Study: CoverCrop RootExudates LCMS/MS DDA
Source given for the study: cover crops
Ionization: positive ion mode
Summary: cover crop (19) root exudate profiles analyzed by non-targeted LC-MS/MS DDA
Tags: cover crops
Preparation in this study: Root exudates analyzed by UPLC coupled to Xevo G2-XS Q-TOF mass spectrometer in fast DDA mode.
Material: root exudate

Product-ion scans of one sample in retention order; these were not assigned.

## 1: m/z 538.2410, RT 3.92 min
big peaks:
70.070 110.105 174.032 207.111 265.076 284.138 305.176 314.136 346.130 359.203 381.181 383.229 425.215 436.143 441.210 442.221 450.214 454.764 468.287 502.233
mid-size peaks:
386.065 495.246

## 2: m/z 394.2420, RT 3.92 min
big peaks:
358.262 376.268
mid-size peaks:
74.064 267.167 267.181 340.249 359.270 377.209 377.279
small peaks:
104.109 136.061 147.038 148.069 177.076 247.189 264.118 330.208 340.230 350.154 376.294 377.147 377.164

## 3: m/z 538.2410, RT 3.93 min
big peaks:
199.132 228.158 236.116 371.074 415.031 436.225 441.208 441.231 538.233
mid-size peaks:
158.108 182.155 223.075 288.210 324.201 344.177 387.085 394.160 439.126 450.152 495.551 497.759 503.115

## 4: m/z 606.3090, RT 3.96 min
big peaks:
194.124 197.133 205.087 279.140 280.123 332.159 349.129 376.184 395.266 409.215 457.177 480.213 480.733 522.326 522.341 562.171
mid-size peaks:
268.198 309.187 344.184 443.119 487.245 523.282

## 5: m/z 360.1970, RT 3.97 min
big peaks:
156.098 174.111 184.137 201.130 230.123 272.166 303.143
mid-size peaks:
69.073 91.053 99.056 125.094 193.130 200.087 213.190 264.158 270.165 272.181 279.148 290.134 325.223 343.204 344.240

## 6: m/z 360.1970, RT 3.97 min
big peaks:
98.066 114.096 303.141
mid-size peaks:
60.046 91.054 97.101 120.086 137.078 139.079 153.129 176.105 182.072 185.130 189.063 215.050 256.188 256.235 265.094 268.068 286.127 288.187 306.212

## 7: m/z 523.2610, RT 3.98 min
big peaks:
120.083 135.081 146.058 156.152 157.066 190.133 213.123 231.748 262.119 292.137 387.179 392.190 394.152 395.254 433.208 436.219 442.236 466.071 480.150 492.161 506.269 507.114

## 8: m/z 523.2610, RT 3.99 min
big peaks:
97.033 162.068 166.062 229.123 253.099 361.197 362.228 382.960 393.157 410.192 411.194 428.143 444.318 506.216
mid-size peaks:
231.124 255.147 260.902 262.171 307.127 385.075 466.275 472.263

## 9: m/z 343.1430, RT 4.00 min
big peaks:
86.095 185.167
mid-size peaks:
72.082 86.103 200.131 231.168 306.248
small peaks:
91.054 128.072 143.120 180.127 181.056 181.116 208.056 213.169 228.158 231.178 244.108 254.208 255.071 263.217 313.964

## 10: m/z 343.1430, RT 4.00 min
big peaks:
86.096 185.166
mid-size peaks:
72.082 81.040 105.071 111.052 136.070 162.116 193.114 212.036 227.084 261.123 269.171 290.181 298.282 315.179 326.280
small peaks:
136.057 211.068 211.076 227.122 290.211

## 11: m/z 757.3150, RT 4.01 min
big peaks:
757.325
small peaks:
222.110 326.157 370.419 387.180 463.265 481.286 482.250 578.149 593.407 595.241 595.294 608.320 618.322 640.898 698.095 712.258 714.659 738.760 739.305 740.873 749.726

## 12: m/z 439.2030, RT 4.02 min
big peaks:
100.116 114.093 143.087 223.108 381.201 439.201
mid-size peaks:
108.090 130.042 159.084 180.139 244.090 249.116 250.145 268.154 304.153 365.095 377.120 381.282 421.111 421.233 422.175 431.180

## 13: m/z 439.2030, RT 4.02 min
big peaks:
113.120 131.120 132.045 132.053 142.047 180.135 183.088 187.120 230.140 234.077 238.236 241.037 256.093 263.153 269.181 304.222 313.065 342.168 393.185 398.154 421.254 439.202

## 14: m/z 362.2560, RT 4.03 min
big peaks:
344.279
mid-size peaks:
74.063 326.267 345.291
small peaks:
104.072 107.054 119.084 135.117 138.060 146.085 146.093 157.102 189.068 203.183 228.240 239.120 262.156 288.202 290.253 308.254 326.174 327.272

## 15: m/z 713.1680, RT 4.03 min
big peaks:
713.177
mid-size peaks:
696.338
small peaks:
201.133 232.157 256.154 275.125 286.155 297.087 392.039 413.259 442.873 468.178 514.024 527.218 555.194 555.743 564.127 574.268 597.235 628.243 633.248 687.324

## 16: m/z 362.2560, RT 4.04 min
big peaks:
344.277 344.289
mid-size peaks:
326.261 326.271 327.277 345.280 345.292
small peaks:
74.061 105.073 116.073 121.098 133.099 147.114 152.060 216.114 264.062 264.087 264.187 290.251 300.250 327.262 362.261

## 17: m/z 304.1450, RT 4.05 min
big peaks:
138.092 212.126
mid-size peaks:
95.086 121.060 121.070 124.074 139.092 149.059 149.067 166.091 184.128 184.139 206.103 212.142 240.129 241.122
small peaks:
93.068 101.011 105.070 173.054 223.167 223.196

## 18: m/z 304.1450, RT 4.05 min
big peaks:
138.093 212.129
mid-size peaks:
95.091 110.056 110.062 131.048 162.092 184.140 212.119 240.124 246.149
small peaks:
93.068 109.112 111.127 123.058 139.094 149.060 182.102 184.099 188.108 213.135 240.192

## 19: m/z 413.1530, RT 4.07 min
big peaks:
60.049 70.069 112.123 114.063 116.070 135.041 137.005 150.134 156.141 171.064 220.074 251.042 251.195 256.104 257.158 265.103 301.128 301.142 323.176 352.023 367.115 396.248

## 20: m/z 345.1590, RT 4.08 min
big peaks:
86.097 91.060 95.087 136.061 139.117 147.111 153.131 156.099 159.126 162.130 173.086 214.128 231.083 232.089 246.121 258.064 274.230 287.185 292.222 299.171 327.278 328.250

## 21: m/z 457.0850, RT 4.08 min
big peaks:
86.102 87.102 113.072 116.069 142.129 166.127 182.123 200.125 200.139 201.132 228.142 229.122 229.159 230.132 265.170 305.061 310.197 313.251 344.149 361.109 440.237 457.083

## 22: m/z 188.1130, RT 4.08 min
big peaks:
160.113
mid-size peaks:
103.054 105.067 116.054 118.064 131.079 133.076 144.080 145.088 146.079 147.093 147.105 153.066 156.097 159.082 169.107 173.121 186.118 186.130
small peaks:
94.064 117.069 188.111

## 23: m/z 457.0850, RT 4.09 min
big peaks:
116.074 229.117 229.132
mid-size peaks:
70.068 116.066 131.055 133.090 152.055 183.108 201.116 228.135 229.153 249.035 259.118 269.103 296.210 322.122 343.139 349.220 375.064 440.179 440.219

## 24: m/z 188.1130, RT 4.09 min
big peaks:
160.112
mid-size peaks:
94.056 97.000 131.063 132.081 144.056 144.077 145.087 146.098 147.087 147.103 158.084 160.122 161.118
small peaks:
91.053 115.049 141.023 145.093 145.990 153.026 174.118 186.135

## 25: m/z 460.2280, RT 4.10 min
big peaks:
83.055 109.065 117.075 136.066 163.084 198.106 282.218 302.105 338.251 348.167 379.151 416.248
mid-size peaks:
95.085 118.085 177.109 242.067 284.137 289.185 347.128 364.178 442.228 454.098

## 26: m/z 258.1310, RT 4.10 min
big peaks:
176.084
mid-size peaks:
122.061 140.032 177.088
small peaks:
72.083 94.064 97.063 105.037 112.039 120.084 133.071 140.041 141.023 142.090 157.103 160.075 165.073 175.106 176.107 177.065 231.161 256.083

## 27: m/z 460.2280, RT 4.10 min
big peaks:
121.064 136.064 142.168 199.108 223.136 303.141 442.267 460.231
mid-size peaks:
108.052 167.065 173.101 185.167 188.111 190.132 221.154 258.146 310.172 319.124 339.139 341.122 379.114 417.179

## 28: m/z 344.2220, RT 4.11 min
big peaks:
84.082 86.099 144.101
mid-size peaks:
72.082 152.116 185.162 240.172 299.176
small peaks:
72.077 72.089 121.098 125.095 126.090 126.099 219.141 231.077 231.091 244.122 251.137 263.178 281.234 326.264

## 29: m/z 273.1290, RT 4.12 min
big peaks:
191.082
mid-size peaks:
119.054 136.061 136.068 146.058 173.072 173.082 174.051 179.055 192.113 212.061 273.128
small peaks:
93.070 112.112 116.912 118.064 131.081 141.969 169.074 192.091 232.054 246.113

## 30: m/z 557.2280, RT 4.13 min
big peaks:
147.043 147.050
mid-size peaks:
100.111 557.226
small peaks:
86.098 91.062 119.054 148.048 165.050 192.053 200.070 265.010 270.140 284.097 304.105 312.797 336.116 370.146 421.652 455.210 483.779 522.263

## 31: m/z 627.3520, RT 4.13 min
big peaks:
415.219
mid-size peaks:
259.138 284.123 343.138 416.226 592.304
small peaks:
136.086 163.098 209.115 247.107 284.141 353.088 364.100 397.219 476.265 494.310 518.021 579.332 592.252 606.772 610.334 619.745

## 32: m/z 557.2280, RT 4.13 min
big peaks:
100.113 147.046
mid-size peaks:
107.057
small peaks:
103.041 119.046 171.081 187.075 213.127 228.105 309.091 336.116 348.095 362.154 402.234 425.217 505.086 513.285 514.332 517.182 539.344 539.359 544.179

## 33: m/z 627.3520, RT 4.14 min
big peaks:
415.219
mid-size peaks:
284.131 421.689 439.232 447.311 528.232 539.137 572.589 581.246 584.327 618.842 627.358
small peaks:
116.070 284.114 298.792 300.145 416.230 424.189 569.246 586.273 609.328 609.424

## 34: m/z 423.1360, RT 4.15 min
big peaks:
203.052
mid-size peaks:
178.124 186.030 203.059 215.082 243.101 244.158 274.154 341.113 342.317 387.264 390.204 396.246
small peaks:
112.112 135.907 205.163 209.125 215.019 269.232 273.169 279.050 303.722

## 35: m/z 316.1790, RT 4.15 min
big peaks:
252.199 270.204
mid-size peaks:
97.073 161.077 171.096 179.070 184.132 197.138 227.041 234.191 242.217 252.187 259.119 270.225
small peaks:
175.041 184.143 185.145 224.151 235.108 271.206 274.113 300.186

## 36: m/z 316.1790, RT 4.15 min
big peaks:
252.191 252.201 270.206
mid-size peaks:
86.098 97.107 111.083 136.065 166.130 167.107 184.129 205.081 214.870 234.113 236.075 243.082 245.153 251.293 253.194 253.205
small peaks:
121.022 202.137 255.183

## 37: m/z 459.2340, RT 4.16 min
big peaks:
84.050 133.061 136.061 256.186 291.199
mid-size peaks:
57.057 86.100 107.048 137.081 168.114 173.122 197.068 211.068 219.144 233.090 248.119 259.150 273.186 315.169 404.143 416.166 442.336

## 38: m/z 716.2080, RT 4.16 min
big peaks:
716.217
small peaks:
173.129 215.150 318.164 320.098 329.158 338.089 373.140 404.222 437.225 489.220 524.148 565.322 567.173 587.083 594.196 625.498 629.767 644.242 650.279 681.323 700.290

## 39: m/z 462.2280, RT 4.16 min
big peaks:
107.051 136.060 136.067 177.123 231.089 282.170 299.155 367.119 379.137 417.117 426.186 444.254 462.224
mid-size peaks:
99.079 171.989 278.145 291.224 311.132 343.099 361.164 419.204 428.097

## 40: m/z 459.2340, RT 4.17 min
big peaks:
97.036 116.039 120.080 122.112 136.063 213.167 226.137 313.142 347.123 424.271
mid-size peaks:
130.095 137.054 157.107 229.122 260.094 314.104 314.200 341.187 345.773 416.185 419.004 442.229

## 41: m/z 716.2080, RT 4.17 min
big peaks:
716.217
small peaks:
127.038 159.114 191.121 202.093 234.092 287.146 396.680 403.201 411.151 450.149 469.058 504.297 559.238 563.266 597.214 601.301 617.265 627.277 630.831 633.754 656.275

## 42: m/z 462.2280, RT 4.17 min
big peaks:
107.050 136.061 136.067 169.087 265.156 341.714 372.194 416.145 446.153
mid-size peaks:
208.131 256.111 263.040 265.168 320.151 329.164 349.173 364.732 390.099 422.301 444.206 444.252 451.129

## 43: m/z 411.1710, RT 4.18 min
big peaks:
121.110 161.099 178.132 199.175 210.028 238.127 248.116 253.150 291.878 296.141 298.167 299.146 301.199 307.194 320.182 322.194 330.164 338.130 347.196 375.215 375.237 393.220

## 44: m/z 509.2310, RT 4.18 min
big peaks:
185.173 256.075 378.219 379.681 459.223 493.196 509.230
mid-size peaks:
86.094 101.071 152.052 153.027 187.084 246.124 296.061 331.195 334.924 348.678 359.190 412.354 413.762 460.561 468.200

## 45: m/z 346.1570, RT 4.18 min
big peaks:
136.062 136.072
mid-size peaks:
119.036 123.084 129.068 137.101 145.099 152.030 175.090 176.115 183.074 193.130 204.081 216.111 219.163 240.119 252.196 262.103 264.160 273.158 286.200 329.171

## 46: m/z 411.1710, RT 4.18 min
big peaks:
83.091 237.158 253.170 263.146 306.147 330.159 333.226 334.206 371.145
mid-size peaks:
100.113 171.122 176.944 176.994 179.067 203.051 255.071 264.126 264.167 297.933 342.209 393.066 396.181

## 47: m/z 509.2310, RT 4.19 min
big peaks:
123.078 136.062 212.097 215.141 217.078 241.149 289.155 293.132 346.228 348.236 360.180 361.150 396.669 401.167 428.293 430.124 439.223 465.200 468.127 491.171 492.214 492.264

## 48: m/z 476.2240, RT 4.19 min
big peaks:
136.062 142.058 145.029 176.126 206.165 212.076 238.081 249.133 283.066 283.098 298.047 305.184 329.064 330.791 414.134 414.206 439.903 456.767 458.235 459.237
mid-size peaks:
260.154 262.144

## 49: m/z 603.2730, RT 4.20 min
big peaks:
100.119 101.116 173.083 214.123 226.125 228.077 243.140 305.166 329.088 358.271 418.229 422.188 429.703 448.200 455.175 465.274 490.231 520.226 559.220 568.361 585.204 586.146

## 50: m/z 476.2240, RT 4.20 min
big peaks:
136.059 275.107
mid-size peaks:
97.105 136.070 147.042 152.053 153.095 252.013 300.064 327.180 341.096 342.214 342.229 359.234 372.225 404.194 416.246 417.166 432.121 436.017 441.204 450.858

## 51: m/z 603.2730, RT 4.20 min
big peaks:
603.280
mid-size peaks:
86.100 129.098 138.066 183.110 353.137 375.133 385.158 434.265 439.155 449.284 455.205 466.173 475.291 477.078 509.253 561.495 567.579 575.155
small peaks:
213.123 244.161 555.988

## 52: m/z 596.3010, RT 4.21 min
big peaks:
112.112 113.117 229.146 238.110 373.116 394.187 424.248 581.399
mid-size peaks:
81.035 172.139 185.173 224.106 238.064 261.132 287.060 297.167 318.146 402.155 462.133 579.275 579.366 583.691

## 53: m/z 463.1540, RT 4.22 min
big peaks:
85.032 107.048 127.036 136.065 145.050 225.071 237.158 301.143 375.094
mid-size peaks:
161.056 166.078 270.119 277.107 279.087 284.227 302.238 313.193 334.185 365.200 383.165 405.183 445.270

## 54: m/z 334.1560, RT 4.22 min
big peaks:
136.062
mid-size peaks:
317.238
small peaks:
109.071 120.082 135.122 137.136 163.044 171.085 175.073 175.105 181.109 182.158 199.028 233.163 252.092 252.126 253.084 262.092 272.204 273.115 316.179 318.208

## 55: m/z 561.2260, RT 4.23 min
big peaks:
364.119 413.175
mid-size peaks:
112.091 133.086 159.118 251.119 268.072 300.176 315.068 319.201 325.878 333.069 350.877 371.016 412.046 420.220 467.175 480.188 526.283 539.663 543.251 544.225

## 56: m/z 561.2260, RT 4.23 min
big peaks:
125.049 127.050 215.015 251.099 268.153 316.093 323.680 343.655 354.133 357.712 413.176 498.255 515.283 526.366
mid-size peaks:
133.088 304.112 359.164 383.087 467.672 477.744 526.289 527.188

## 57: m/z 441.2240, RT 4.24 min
big peaks:
70.065 86.096 116.073 131.085 145.069 153.066 185.164 201.090 212.139 215.069 215.139 229.158 238.152 244.072 249.131 301.069 323.228 342.164 360.150 367.235 389.225 424.296

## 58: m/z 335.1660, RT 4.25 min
big peaks:
79.059 125.100 215.061 279.135 318.219 335.163
mid-size peaks:
112.104 115.056 117.004 117.075 123.097 131.055 176.116 179.098 192.058 201.120 235.119 275.122 294.240 304.125 317.197 318.166

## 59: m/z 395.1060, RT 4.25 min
big peaks:
100.117 207.115 339.111
mid-size peaks:
87.050 111.051 126.139 127.085 139.126 166.052 186.113 190.091 195.124 211.109 249.157 279.114 290.954 313.088 330.115 340.106 349.212 352.226 377.154

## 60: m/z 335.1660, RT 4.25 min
big peaks:
88.043 133.066 152.075 191.143 215.054 235.113 235.166 236.997 250.997 273.159
mid-size peaks:
123.079 125.061 192.125 222.044 237.105 253.108 263.098 274.174 275.141 290.106 290.221 317.189

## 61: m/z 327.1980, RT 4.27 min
big peaks:
112.113 188.128
mid-size peaks:
106.054 198.116 204.979 204.992 215.141
small peaks:
70.064 83.083 83.090 138.117 139.007 139.075 153.011 159.035 171.076 180.109 207.138 211.089 228.104 237.169 251.165

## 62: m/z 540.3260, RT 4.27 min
big peaks:
175.116 217.953 253.167 425.288 443.303 493.209 499.204
mid-size peaks:
112.098 131.126 143.126 228.170 254.187 295.124 348.109 362.990 376.194 378.147 394.282 405.157 409.255 425.303 532.749

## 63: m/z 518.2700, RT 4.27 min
big peaks:
130.038 171.104 177.098 213.128 241.112 259.118 277.079 289.130 297.155 357.020 392.272 408.234 421.239 436.134 450.219 456.161 457.265 457.471 473.100 476.287 500.255
mid-size peaks:
192.089
